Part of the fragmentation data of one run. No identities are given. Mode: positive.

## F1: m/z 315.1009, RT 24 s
{313.0985 → 46 | 279.0506 → 37 | 271.1027 → 54 | 268.0997 → 51 | 262.2309 → 73 | 256.0958 → 44 | 227.0847 → 43 | 221.0304 → 98 | 203.9482 → 49 | 200.1379 → 44 | 198.0655 → 37 | 186.0666 → 49 | 176.0471 → 39 | 166.0829 → 100 | 152.9882 → 53 | 151.0204 → 49 | 132.0682 → 44 | 131.0524 → 45 | 126.8626 → 45 | 106.0635 → 50 | 106.0471 → 55 | 98.9698 → 40}

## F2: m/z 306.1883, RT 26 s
{304.1001 → 61 | 289.0861 → 42 | 288.1499 → 78 | 264.1779 → 42 | 244.0123 → 41 | 229.1172 → 43 | 219.1341 → 76 | 217.1552 → 44 | 214.1421 → 46 | 177.8287 → 49 | 176.0686 → 49 | 175.0703 → 80 | 174.1458 → 40 | 174.1275 → 45 | 160.1344 → 87 | 147.0738 → 100 | 132.1049 → 50 | 125.9162 → 43 | 111.9684 → 49 | 102.0532 → 56 | 98.0572 → 40 | 76.9007 → 48}

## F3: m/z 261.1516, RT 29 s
{259.1371 → 41 | 245.0302 → 43 | 244.1339 → 28 | 243.1337 → 100 | 242.3058 → 41 | 227.0910 → 45 | 226.2192 → 32 | 220.0833 → 45 | 218.0567 → 49 | 217.0939 → 54 | 216.1226 → 58 | 210.9798 → 40 | 204.0935 → 23 | 198.1246 → 54 | 197.1259 → 32 | 162.0847 → 41 | 160.9062 → 30 | 154.9417 → 33 | 149.0559 → 40 | 123.0454 → 43 | 122.0694 → 43 | 96.8530 → 47}

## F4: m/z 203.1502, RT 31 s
{201.1161 → 43 | 200.0901 → 68 | 186.0640 → 52 | 184.9743 → 90 | 181.1669 → 72 | 170.0107 → 60 | 167.0680 → 70 | 167.0423 → 83 | 159.9054 → 28 | 157.1341 → 82 | 131.0342 → 13 | 129.1118 → 55 | 128.9513 → 83 | 120.1084 → 100 | 115.1346 → 15 | 114.0535 → 88 | 103.0741 → 52 | 96.0808 → 67 | 94.0628 → 80}

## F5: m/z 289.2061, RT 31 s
{289.2032 → 40 | 287.1235 → 39 | 286.7190 → 44 | 279.1338 → 34 | 275.1681 → 36 | 274.2234 → 100 | 272.1610 → 74 | 271.1389 → 41 | 271.1127 → 34 | 245.1888 → 44 | 232.1965 → 32 | 232.0540 → 41 | 231.0607 → 45 | 227.1478 → 33 | 202.0090 → 37 | 198.0404 → 46 | 161.0525 → 35 | 156.1030 → 45 | 154.0510 → 38 | 144.0983 → 68 | 132.1028 → 54 | 131.0684 → 40}

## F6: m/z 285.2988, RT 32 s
{283.1824 → 40 | 283.1499 → 48 | 283.1223 → 100 | 265.1489 → 39 | 244.9331 → 38 | 243.8411 → 30 | 243.2329 → 42 | 241.1326 → 30 | 239.0080 → 42 | 238.1136 → 21 | 228.1218 → 43 | 216.0040 → 35 | 212.0531 → 34 | 175.1108 → 45 | 170.0209 → 30 | 166.0482 → 46 | 163.1248 → 53 | 149.0094 → 41 | 140.1022 → 47 | 132.0727 → 7}

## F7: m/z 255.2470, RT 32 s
{253.1158 → 100 | 241.1511 → 8 | 241.1233 → 25 | 239.2317 → 37 | 239.1459 → 80 | 238.2272 → 37 | 237.2146 → 36 | 233.0704 → 32 | 219.2009 → 15 | 209.0269 → 38 | 208.0325 → 51 | 207.0635 → 30 | 187.8161 → 8 | 176.1420 → 26 | 173.1491 → 32 | 168.0235 → 33 | 166.0789 → 35 | 150.9787 → 52 | 142.0713 → 36 | 120.0808 → 21}

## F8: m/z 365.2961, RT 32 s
{309.2368 → 33 | 303.1427 → 20 | 298.0225 → 22 | 276.1028 → 22 | 271.1320 → 25 | 246.9868 → 28 | 245.0826 → 24 | 239.1465 → 30 | 234.8725 → 33 | 232.1993 → 26 | 232.1508 → 24 | 226.0331 → 37 | 218.1744 → 100 | 167.0884 → 34 | 166.0584 → 24 | 160.1288 → 28 | 144.9321 → 20 | 142.1164 → 28 | 131.0699 → 35 | 120.0764 → 24 | 113.0555 → 30 | 102.0904 → 24}

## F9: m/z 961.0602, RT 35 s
{958.0049 → 73 | 953.6918 → 18 | 947.7641 → 43 | 938.0659 → 84 | 912.5621 → 75 | 907.5071 → 59 | 869.9073 → 43 | 850.8541 → 82 | 842.9024 → 59 | 837.6642 → 30 | 828.9035 → 100 | 813.8859 → 89 | 805.3749 → 14 | 795.8247 → 48 | 794.6406 → 75 | 674.9108 → 55 | 574.1376 → 77 | 495.1606 → 11 | 436.4927 → 80 | 242.0886 → 91}

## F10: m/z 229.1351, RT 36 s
{227.0666 → 73 | 212.9874 → 28 | 211.1023 → 36 | 191.7752 → 27 | 187.9689 → 31 | 186.9526 → 40 | 184.1064 → 13 | 183.1517 → 34 | 183.1102 → 100 | 183.0386 → 47 | 169.1217 → 46 | 169.0441 → 37 | 167.1348 → 14 | 152.9660 → 31 | 151.0361 → 32 | 138.0931 → 42 | 128.9376 → 42 | 124.9599 → 12 | 118.0841 → 46 | 117.0084 → 33 | 116.0674 → 45 | 93.8987 → 27}

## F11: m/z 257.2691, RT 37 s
{255.7137 → 25 | 255.1698 → 35 | 255.1125 → 32 | 255.0331 → 27 | 240.1417 → 25 | 239.1835 → 16 | 239.1444 → 100 | 238.0768 → 14 | 223.0451 → 43 | 215.2034 → 25 | 208.0699 → 22 | 199.1003 → 16 | 197.0696 → 38 | 168.0494 → 22 | 165.0879 → 43 | 154.0287 → 35 | 147.1109 → 38 | 130.9795 → 37 | 117.0902 → 41 | 97.0625 → 45 | 77.8881 → 35}

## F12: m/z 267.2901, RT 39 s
{265.1816 → 44 | 253.1675 → 38 | 251.1927 → 65 | 251.1170 → 41 | 249.1185 → 30 | 234.2236 → 47 | 230.9972 → 37 | 229.1136 → 46 | 228.9705 → 72 | 218.0976 → 44 | 209.1250 → 42 | 208.0643 → 38 | 205.1015 → 52 | 201.0794 → 48 | 177.0051 → 100 | 159.0910 → 42 | 147.0435 → 43 | 138.9998 → 43 | 135.0212 → 44 | 125.0557 → 37 | 115.9624 → 61 | 97.0155 → 66}

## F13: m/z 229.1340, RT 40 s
{227.1988 → 43 | 212.1056 → 24 | 211.1039 → 33 | 203.1732 → 35 | 200.0085 → 28 | 191.0320 → 27 | 189.9580 → 30 | 183.1117 → 100 | 171.9756 → 34 | 169.0184 → 37 | 167.0655 → 30 | 164.2020 → 26 | 162.9853 → 37 | 153.0892 → 33 | 151.0376 → 35 | 144.9275 → 21 | 144.0997 → 38 | 135.9687 → 31 | 132.0934 → 29 | 127.0353 → 35 | 118.0862 → 30 | 105.0311 → 37}

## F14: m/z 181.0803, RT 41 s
{179.0676 → 29 | 162.0643 → 24 | 150.0487 → 37 | 141.9569 → 100 | 140.9541 → 22 | 125.0513 → 34 | 121.0315 → 33}

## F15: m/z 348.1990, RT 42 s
{346.1627 → 95 | 346.0097 → 100 | 308.0417 → 61 | 302.0170 → 70 | 289.0249 → 68 | 272.9478 → 82 | 248.9868 → 55 | 229.1074 → 71 | 221.1563 → 9 | 218.1778 → 93 | 214.9790 → 86 | 214.1686 → 79 | 205.0955 → 54 | 188.0621 → 88 | 166.9730 → 79 | 161.1006 → 82}

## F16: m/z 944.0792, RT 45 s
{930.7485 → 55 | 827.1520 → 74 | 820.7653 → 78 | 710.7545 → 71 | 688.4730 → 84 | 674.1414 → 39 | 670.9879 → 92 | 654.8935 → 47 | 633.0820 → 47 | 581.4284 → 100 | 487.8130 → 51 | 459.7675 → 74 | 433.1111 → 49 | 427.9618 → 76 | 412.9373 → 76 | 370.9601 → 49 | 353.0888 → 78 | 339.0544 → 76}

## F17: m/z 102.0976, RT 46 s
{100.0717 → 100 | 99.9563 → 93}

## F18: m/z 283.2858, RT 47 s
{265.2464 → 62 | 265.1362 → 44 | 264.0776 → 63 | 258.2597 → 50 | 247.2445 → 51 | 243.2326 → 54 | 239.0206 → 41 | 225.1008 → 52 | 208.1246 → 74 | 207.0952 → 51 | 193.0285 → 55 | 183.1114 → 100 | 177.0043 → 57 | 166.9857 → 44 | 157.0767 → 77 | 155.1819 → 71 | 150.1315 → 50 | 140.1495 → 63 | 125.1336 → 48 | 125.0601 → 62 | 111.1172 → 50 | 91.0568 → 44}

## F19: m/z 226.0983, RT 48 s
{199.0062 → 59 | 198.1132 → 41 | 197.1200 → 69 | 197.0753 → 59 | 189.1989 → 100 | 186.9582 → 69 | 185.0149 → 73 | 183.1087 → 64 | 180.1985 → 12 | 179.0569 → 33 | 175.0030 → 70 | 153.9868 → 83 | 152.9661 → 77 | 151.1134 → 67 | 151.0376 → 52 | 136.0777 → 75 | 96.9391 → 89}

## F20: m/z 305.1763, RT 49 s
{303.1569 → 70 | 302.2117 → 95 | 262.8567 → 88 | 258.0487 → 64 | 245.1452 → 57 | 245.0642 → 55 | 233.1604 → 9 | 232.1480 → 66 | 211.0172 → 62 | 202.9293 → 46 | 192.1200 → 82 | 189.1305 → 100 | 175.0715 → 88 | 172.0904 → 77 | 112.8991 → 9 | 88.1184 → 64}

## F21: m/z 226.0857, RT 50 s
{211.1269 → 43 | 210.9795 → 39 | 209.1882 → 41 | 209.1483 → 39 | 207.0579 → 50 | 207.0379 → 43 | 186.9581 → 38 | 184.9770 → 66 | 183.1114 → 100 | 182.0492 → 44 | 179.0465 → 40 | 167.0643 → 50 | 154.9861 → 40 | 141.9552 → 42 | 140.0034 → 40 | 130.9681 → 39 | 128.9512 → 46 | 124.0495 → 50 | 122.0868 → 38 | 117.1075 → 47 | 116.0696 → 55 | 97.9902 → 43}

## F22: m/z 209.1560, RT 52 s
{207.1696 → 34 | 207.1066 → 33 | 193.1613 → 52 | 192.1834 → 11 | 190.9686 → 56 | 190.0749 → 100 | 189.0744 → 45 | 183.0629 → 52 | 179.0542 → 64 | 173.0838 → 58 | 148.0636 → 59}

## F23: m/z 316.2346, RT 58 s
{305.1736 → 84 | 302.3087 → 33 | 301.1437 → 52 | 299.2575 → 100 | 283.1816 → 8 | 259.1144 → 41 | 231.0789 → 78 | 227.0189 → 65 | 225.0054 → 56 | 197.0586 → 40 | 177.1103 → 86 | 173.1310 → 41 | 172.9949 → 56 | 149.1262 → 81 | 137.0941 → 49 | 135.1183 → 57}

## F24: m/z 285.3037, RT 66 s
{283.2641 → 42 | 283.1797 → 100 | 283.1349 → 39 | 278.9944 → 33 | 269.1536 → 28 | 266.2491 → 28 | 266.1192 → 45 | 265.2402 → 39 | 249.0527 → 37 | 248.2524 → 26 | 247.2344 → 29 | 246.0093 → 40 | 244.9522 → 42 | 239.1439 → 50 | 224.1018 → 51 | 191.1724 → 41 | 176.1529 → 48 | 164.9782 → 36 | 156.0311 → 49 | 154.9516 → 57 | 139.1149 → 47 | 132.0958 → 49}

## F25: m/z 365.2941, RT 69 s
{350.1292 → 58 | 349.1393 → 68 | 349.0761 → 78 | 346.9081 → 54 | 345.1274 → 55 | 321.1111 → 60 | 304.2154 → 66 | 293.0857 → 43 | 287.0526 → 43 | 260.0441 → 68 | 253.2438 → 28 | 243.1239 → 100 | 231.0878 → 62 | 227.0427 → 48 | 192.8737 → 83 | 187.0779 → 48 | 185.1150 → 51 | 181.0838 → 92 | 161.1332 → 69 | 160.1357 → 69 | 151.0987 → 42 | 98.0946 → 62}

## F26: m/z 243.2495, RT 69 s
{241.1698 → 29 | 237.1474 → 5 | 230.0906 → 47 | 229.1226 → 36 | 208.1332 → 34 | 200.1632 → 39 | 200.0506 → 50 | 198.0767 → 31 | 190.8861 → 9 | 189.1359 → 34 | 185.0744 → 37 | 183.0931 → 100 | 172.9843 → 38 | 150.9348 → 26 | 128.9558 → 44 | 125.9720 → 27}

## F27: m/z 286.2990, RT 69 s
{284.2919 → 88 | 284.1635 → 65 | 270.2580 → 82 | 268.0932 → 65 | 253.1045 → 73 | 243.2233 → 69 | 234.1413 → 59 | 229.1045 → 82 | 225.2142 → 86 | 223.1195 → 82 | 213.1560 → 69 | 212.0037 → 82 | 205.1066 → 25 | 175.0715 → 100 | 172.0955 → 65 | 170.0418 → 57 | 164.9960 → 90 | 146.9730 → 84 | 123.0430 → 82 | 116.1060 → 100 | 102.9711 → 71}

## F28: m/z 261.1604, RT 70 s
{245.0860 → 41 | 244.3015 → 25 | 221.0258 → 64 | 215.0517 → 51 | 199.0920 → 55 | 174.9820 → 52 | 173.0053 → 10 | 169.0468 → 53 | 168.9717 → 52 | 167.9721 → 45 | 166.9754 → 48 | 159.0960 → 64 | 150.8102 → 37 | 143.1100 → 59 | 139.9775 → 65 | 132.0987 → 100 | 131.9973 → 33 | 130.0860 → 52 | 102.0560 → 47}

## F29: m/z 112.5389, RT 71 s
{96.1998 → 30 | 92.0547 → 100}

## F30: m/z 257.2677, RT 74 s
{255.0906 → 25 | 240.1482 → 24 | 239.1518 → 100 | 239.0453 → 23 | 238.7439 → 29 | 237.2181 → 20 | 227.9164 → 23 | 226.0844 → 39 | 225.1099 → 27 | 223.0454 → 23 | 219.2072 → 43 | 215.1978 → 28 | 197.0755 → 19 | 180.9956 → 43 | 179.1236 → 36 | 174.9821 → 30 | 171.1675 → 25 | 166.9755 → 28 | 157.1243 → 23 | 125.1426 → 36 | 117.0904 → 29 | 111.1173 → 39}

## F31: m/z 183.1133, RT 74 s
{181.0782 → 100 | 165.0831 → 40 | 164.9604 → 36 | 155.0681 → 30 | 152.1306 → 43 | 144.9971 → 21 | 141.9616 → 54 | 140.0430 → 39 | 139.9612 → 35 | 132.9183 → 25 | 125.0492 → 41 | 97.9923 → 25 | 97.9687 → 29 | 83.9799 → 28}

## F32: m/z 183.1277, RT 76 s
{181.0737 → 100 | 159.9684 → 29 | 143.9613 → 47 | 141.9567 → 40 | 138.1167 → 33 | 125.0157 → 10 | 97.9691 → 40 | 92.1292 → 29}

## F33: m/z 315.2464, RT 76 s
{313.3032 → 36 | 313.2046 → 40 | 313.1588 → 43 | 313.0708 → 14 | 299.2577 → 44 | 295.2364 → 54 | 281.2376 → 40 | 275.0164 → 36 | 242.9970 → 25 | 229.1108 → 45 | 221.1917 → 57 | 221.0308 → 47 | 213.1039 → 24 | 197.9929 → 49 | 177.0071 → 100 | 176.0235 → 46 | 166.1254 → 37 | 150.1731 → 31 | 149.0571 → 47 | 131.0024 → 37 | 118.9779 → 45 | 108.0238 → 57}

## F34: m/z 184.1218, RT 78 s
{171.0451 → 50 | 166.0818 → 36 | 159.9659 → 49 | 141.9560 → 100 | 140.1402 → 20 | 140.0671 → 62 | 139.1102 → 31 | 123.0807 → 52 | 100.9316 → 56 | 97.9686 → 60}

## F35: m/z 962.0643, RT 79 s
{959.9603 → 100 | 901.6415 → 15 | 824.8691 → 32 | 737.7512 → 27 | 729.3912 → 32 | 722.9825 → 24 | 714.0525 → 28 | 684.9106 → 26 | 554.2844 → 5 | 543.9642 → 31 | 504.0237 → 27 | 488.0016 → 35 | 430.7986 → 21 | 427.9491 → 27 | 401.0691 → 35 | 372.2296 → 35 | 278.7814 → 42 | 271.1126 → 32}

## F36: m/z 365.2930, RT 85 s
{318.1189 → 53 | 305.0307 → 52 | 304.9508 → 77 | 303.2814 → 58 | 276.9402 → 85 | 251.0822 → 70 | 244.9955 → 100 | 233.1708 → 78 | 232.1569 → 85 | 204.0846 → 70 | 189.0373 → 62 | 167.0679 → 100 | 160.1296 → 62 | 158.9629 → 82 | 142.1188 → 58 | 106.0389 → 62 | 80.0777 → 70}

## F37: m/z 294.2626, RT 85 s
{274.8939 → 11 | 274.0762 → 9 | 260.7473 → 10 | 253.9759 → 9 | 251.9343 → 9 | 237.1210 → 16 | 215.7994 → 9 | 183.0925 → 11 | 177.0889 → 11 | 166.0790 → 10 | 163.0563 → 9 | 161.1344 → 16 | 160.1321 → 100 | 159.9254 → 10 | 159.2039 → 9 | 143.1194 → 9 | 142.1205 → 35 | 140.1046 → 9 | 140.0387 → 10 | 117.8884 → 9 | 102.0918 → 15 | 82.9271 → 9}

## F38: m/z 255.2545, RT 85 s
{253.2153 → 25 | 253.1266 → 54 | 241.1636 → 55 | 239.1477 → 100 | 239.0327 → 70 | 237.2209 → 74 | 197.0501 → 17 | 195.0883 → 51 | 194.0002 → 70 | 192.0922 → 33 | 159.9707 → 64 | 155.0678 → 68 | 143.1122 → 58 | 136.0776 → 68 | 124.9666 → 80 | 118.0634 → 51}

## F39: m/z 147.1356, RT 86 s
{141.1314 → 17 | 138.1167 → 22 | 135.0467 → 5 | 130.9956 → 16 | 130.1149 → 27 | 129.1113 → 97 | 120.1072 → 100 | 111.9917 → 6 | 111.1027 → 28 | 104.0260 → 24}

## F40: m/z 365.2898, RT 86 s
{341.1647 → 47 | 309.0238 → 58 | 305.2501 → 39 | 305.0241 → 32 | 303.9580 → 40 | 277.1028 → 50 | 272.9706 → 47 | 271.0112 → 43 | 252.8895 → 40 | 244.9942 → 40 | 232.1469 → 53 | 215.0723 → 41 | 209.0790 → 40 | 193.9921 → 43 | 193.9727 → 36 | 192.8738 → 28 | 180.8965 → 49 | 160.1320 → 30 | 142.1261 → 42 | 131.0721 → 100 | 123.0409 → 46 | 74.8983 → 39}

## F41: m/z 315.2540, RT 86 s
{313.2186 → 65 | 297.2573 → 100 | 256.9880 → 66 | 254.1030 → 44 | 239.0330 → 65 | 239.0115 → 65 | 237.1813 → 42 | 227.0279 → 76 | 223.0543 → 50 | 207.0437 → 65 | 203.0173 → 45 | 132.0043 → 65}

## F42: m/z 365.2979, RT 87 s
{337.1917 → 57 | 329.0555 → 39 | 320.9474 → 59 | 312.0714 → 45 | 307.0748 → 41 | 305.0415 → 67 | 294.0305 → 41 | 286.9922 → 71 | 275.2375 → 45 | 256.1151 → 53 | 253.0821 → 66 | 251.0856 → 54 | 233.1620 → 63 | 232.1479 → 71 | 187.1025 → 43 | 186.0397 → 100 | 162.1353 → 55 | 160.1312 → 72 | 147.9959 → 43 | 131.0024 → 70 | 123.0409 → 70 | 102.0885 → 62}

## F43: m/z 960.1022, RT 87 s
{958.0735 → 57 | 957.9688 → 90 | 853.1959 → 67 | 815.1021 → 57 | 808.5132 → 84 | 788.3649 → 86 | 731.4463 → 76 | 730.8059 → 55 | 725.8272 → 53 | 683.6721 → 47 | 651.7701 → 100 | 497.3711 → 74 | 405.0288 → 29 | 350.8635 → 92 | 267.0615 → 57 | 261.3199 → 10 | 214.0462 → 39 | 177.0839 → 92}

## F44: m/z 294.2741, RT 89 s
{292.3572 → 7 | 292.1326 → 8 | 274.2445 → 5 | 252.9780 → 7 | 250.1026 → 7 | 250.0742 → 8 | 248.9928 → 10 | 237.1260 → 11 | 237.1064 → 5 | 237.0004 → 8 | 209.9085 → 6 | 189.9881 → 6 | 177.0928 → 13 | 173.9909 → 5 | 161.1687 → 9 | 161.1373 → 8 | 160.1314 → 100 | 160.0539 → 8 | 140.0364 → 8 | 139.9729 → 5 | 131.0001 → 8 | 101.0756 → 10}

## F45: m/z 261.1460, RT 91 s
{259.1207 → 66 | 245.1203 → 44 | 243.1240 → 64 | 223.1226 → 83 | 220.0742 → 66 | 211.1617 → 58 | 198.9909 → 64 | 188.9280 → 47 | 177.9482 → 83 | 176.0498 → 53 | 174.9951 → 58 | 165.0883 → 70 | 153.0867 → 66 | 150.0925 → 56 | 132.0947 → 100 | 130.9955 → 55 | 130.0860 → 62 | 119.1081 → 53 | 115.0321 → 47 | 102.0563 → 88 | 101.1396 → 84 | 89.0080 → 72}

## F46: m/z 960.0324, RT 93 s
{922.0311 → 63 | 912.9047 → 39 | 895.9493 → 80 | 875.0684 → 74 | 866.1663 → 89 | 855.7780 → 65 | 855.6615 → 83 | 838.4708 → 96 | 836.5817 → 48 | 746.9798 → 24 | 615.3559 → 74 | 560.9951 → 59 | 540.8030 → 59 | 536.6458 → 54 | 509.9025 → 13 | 500.8341 → 100 | 384.0986 → 63 | 365.1183 → 70 | 338.1056 → 65 | 324.9813 → 85 | 107.1073 → 26}

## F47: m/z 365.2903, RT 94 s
{350.0994 → 44 | 346.0042 → 45 | 332.7587 → 62 | 294.9831 → 43 | 291.0145 → 47 | 276.0369 → 68 | 274.9699 → 75 | 247.1403 → 64 | 246.9807 → 71 | 245.0423 → 48 | 245.0112 → 43 | 234.1565 → 64 | 232.1512 → 60 | 209.0817 → 56 | 197.0417 → 42 | 160.9994 → 45 | 160.1296 → 100 | 155.0183 → 56 | 149.0192 → 52 | 143.0861 → 52 | 131.0684 → 62 | 115.0726 → 61}

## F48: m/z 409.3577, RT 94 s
{353.1034 → 37 | 341.2306 → 87 | 314.3111 → 54 | 293.0721 → 58 | 291.0688 → 73 | 282.8031 → 27 | 281.0755 → 100 | 186.9989 → 71 | 156.0756 → 87 | 144.0089 → 83}

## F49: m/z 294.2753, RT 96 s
{289.9530 → 11 | 270.8146 → 11 | 246.1184 → 12 | 237.1199 → 12 | 222.0834 → 10 | 207.2327 → 15 | 205.0127 → 11 | 191.0072 → 14 | 185.9337 → 13 | 166.0837 → 13 | 161.1340 → 33 | 160.1331 → 100 | 160.0665 → 12 | 158.1161 → 11 | 142.1211 → 40 | 141.0509 → 14 | 139.0538 → 12 | 139.0350 → 13 | 136.0800 → 15 | 135.0027 → 11 | 119.0495 → 16 | 102.0965 → 11}

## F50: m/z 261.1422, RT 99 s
{223.0632 → 87 | 221.0821 → 59 | 221.0318 → 44 | 219.9296 → 63 | 217.0673 → 94 | 217.0468 → 100 | 193.0175 → 87 | 159.0885 → 41 | 146.0557 → 78 | 131.0001 → 80 | 114.9574 → 78 | 77.9514 → 78}

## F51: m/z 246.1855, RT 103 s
{244.2298 → 86 | 230.2203 → 86 | 228.0120 → 67 | 225.0947 → 100 | 213.1850 → 16 | 213.1152 → 80 | 211.0951 → 73 | 208.0900 → 47 | 205.0296 → 72 | 203.9539 → 64 | 202.0314 → 61 | 182.0518 → 56 | 176.0708 → 55 | 170.0573 → 64 | 132.0224 → 62 | 128.9444 → 58 | 125.0378 → 69 | 96.0203 → 77 | 95.0477 → 50 | 77.8934 → 53}

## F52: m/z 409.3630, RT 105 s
{388.6990 → 47 | 387.1743 → 55 | 385.1797 → 33 | 363.0146 → 66 | 351.6762 → 84 | 348.9199 → 71 | 343.2112 → 53 | 322.7071 → 14 | 293.1197 → 88 | 281.7164 → 43 | 276.2087 → 45 | 275.9277 → 67 | 268.9769 → 66 | 257.0776 → 100 | 245.9777 → 53 | 139.0795 → 52}

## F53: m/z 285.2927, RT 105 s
{283.1478 → 61 | 274.1718 → 100 | 267.9400 → 87 | 266.2520 → 74 | 257.2467 → 74 | 247.2403 → 66 | 239.0327 → 100 | 237.0278 → 75 | 225.9794 → 46 | 225.1126 → 62 | 223.1027 → 84 | 194.0040 → 77 | 177.8286 → 85 | 177.0042 → 51 | 164.9780 → 74 | 151.0326 → 54 | 142.0358 → 80 | 139.0396 → 51 | 138.1095 → 46 | 134.9633 → 61 | 131.0068 → 56 | 111.1171 → 85}

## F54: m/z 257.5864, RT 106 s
{255.2335 → 85 | 255.1222 → 76 | 228.0154 → 73 | 225.1426 → 59 | 223.0512 → 63 | 220.0210 → 61 | 219.2099 → 81 | 219.1304 → 51 | 215.0108 → 58 | 212.1142 → 75 | 198.0347 → 59 | 197.0110 → 64 | 195.0578 → 90 | 168.1733 → 10 | 147.0748 → 88 | 139.0795 → 100 | 129.0914 → 47 | 123.1181 → 83}

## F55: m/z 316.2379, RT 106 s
{314.2053 → 46 | 265.0811 → 48 | 254.1294 → 93 | 229.0112 → 71 | 228.0544 → 93 | 228.0304 → 57 | 226.0034 → 30 | 223.0928 → 54 | 213.0340 → 77 | 205.0952 → 84 | 197.0166 → 79 | 195.0411 → 86 | 181.0945 → 55 | 140.9162 → 46 | 134.1254 → 80 | 132.1025 → 100 | 130.0655 → 86 | 124.9689 → 77}

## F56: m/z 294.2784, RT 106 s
{292.1224 → 20 | 291.9217 → 27 | 237.1205 → 32 | 235.1168 → 27 | 234.0317 → 27 | 233.1527 → 21 | 232.0661 → 22 | 218.2122 → 31 | 218.1181 → 30 | 205.0981 → 21 | 185.1015 → 20 | 161.1382 → 36 | 160.1304 → 100 | 160.0589 → 21 | 147.0410 → 20 | 143.1242 → 19 | 142.1194 → 36 | 139.9210 → 20 | 133.0627 → 21 | 131.0593 → 29 | 124.1081 → 26 | 123.0497 → 20}

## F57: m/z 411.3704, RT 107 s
{411.3708 → 27 | 409.3272 → 100 | 409.1203 → 22 | 402.9328 → 29 | 375.1884 → 20 | 358.1138 → 21 | 353.3019 → 21 | 351.7886 → 23 | 349.9433 → 24 | 349.2624 → 33 | 336.0744 → 22 | 324.8561 → 19 | 321.0187 → 19 | 305.0589 → 22 | 293.9486 → 34 | 278.1307 → 27 | 263.0246 → 23 | 262.0765 → 24 | 218.1771 → 20 | 216.1301 → 26 | 214.0462 → 24 | 142.1261 → 30}

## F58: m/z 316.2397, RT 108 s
{281.2459 → 71 | 278.2203 → 62 | 274.0172 → 91 | 267.1070 → 100 | 258.9031 → 21 | 258.0072 → 57 | 256.2585 → 71 | 255.0334 → 59 | 253.9476 → 60 | 245.2232 → 60 | 237.2365 → 64 | 237.0710 → 69 | 227.9975 → 64 | 227.0039 → 47 | 223.0959 → 55 | 209.9489 → 81 | 134.8409 → 74 | 121.0709 → 72}

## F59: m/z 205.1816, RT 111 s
{203.0485 → 24 | 199.8735 → 27 | 199.1736 → 35 | 189.1306 → 35 | 188.1220 → 25 | 186.9528 → 32 | 186.0912 → 38 | 181.1697 → 31 | 178.9931 → 28 | 176.0552 → 26 | 167.1380 → 74 | 163.9803 → 28 | 161.1334 → 24 | 159.0484 → 33 | 158.1362 → 36 | 158.0511 → 31 | 147.9862 → 25 | 142.1261 → 35 | 138.1214 → 33 | 129.1152 → 100 | 120.1159 → 41 | 74.9344 → 40}

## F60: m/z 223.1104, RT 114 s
{221.0731 → 40 | 221.0287 → 34 | 220.7980 → 30 | 207.1037 → 24 | 201.1104 → 64 | 187.1514 → 50 | 184.9959 → 38 | 182.9657 → 53 | 182.9445 → 27 | 181.9767 → 36 | 179.1048 → 44 | 177.2268 → 27 | 176.9990 → 48 | 175.0767 → 49 | 157.9934 → 63 | 142.9647 → 49 | 141.9552 → 100 | 133.0764 → 61 | 132.0888 → 66 | 120.0744 → 48 | 102.0945 → 52 | 101.0175 → 47}

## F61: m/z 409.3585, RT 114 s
{407.1099 → 92 | 372.0261 → 52 | 363.1854 → 31 | 362.9124 → 52 | 348.1584 → 12 | 348.0878 → 35 | 334.4089 → 85 | 325.1752 → 71 | 321.1076 → 63 | 297.6793 → 63 | 289.6819 → 85 | 276.2184 → 94 | 218.1724 → 96 | 150.1583 → 29 | 150.1096 → 100}

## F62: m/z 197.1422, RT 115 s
{181.2017 → 22 | 181.1427 → 17 | 180.9901 → 89 | 177.0043 → 78 | 164.9832 → 100 | 158.9605 → 100 | 149.1310 → 43 | 149.0144 → 83 | 146.9638 → 74 | 146.9445 → 74 | 139.9587 → 67 | 138.0885 → 67}

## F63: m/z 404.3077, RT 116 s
{402.1141 → 42 | 401.7231 → 46 | 390.3686 → 38 | 389.3627 → 21 | 388.9308 → 37 | 388.6836 → 26 | 373.1979 → 57 | 363.0376 → 22 | 359.1086 → 45 | 345.1609 → 36 | 343.1169 → 100 | 315.0032 → 48 | 310.0636 → 49 | 303.0832 → 50 | 302.0110 → 36 | 299.0475 → 25 | 291.0826 → 54 | 250.9878 → 38 | 213.0810 → 29 | 159.0283 → 37 | 115.0385 → 40 | 112.0991 → 32}

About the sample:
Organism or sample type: Homo sapiens
MS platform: maXis
Clinical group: healthy
Extract: ethanol-water (1:1)
Method: electrospray ionization (positive), C18 reverse phase, maXis Impact
Material: skin swab
Study: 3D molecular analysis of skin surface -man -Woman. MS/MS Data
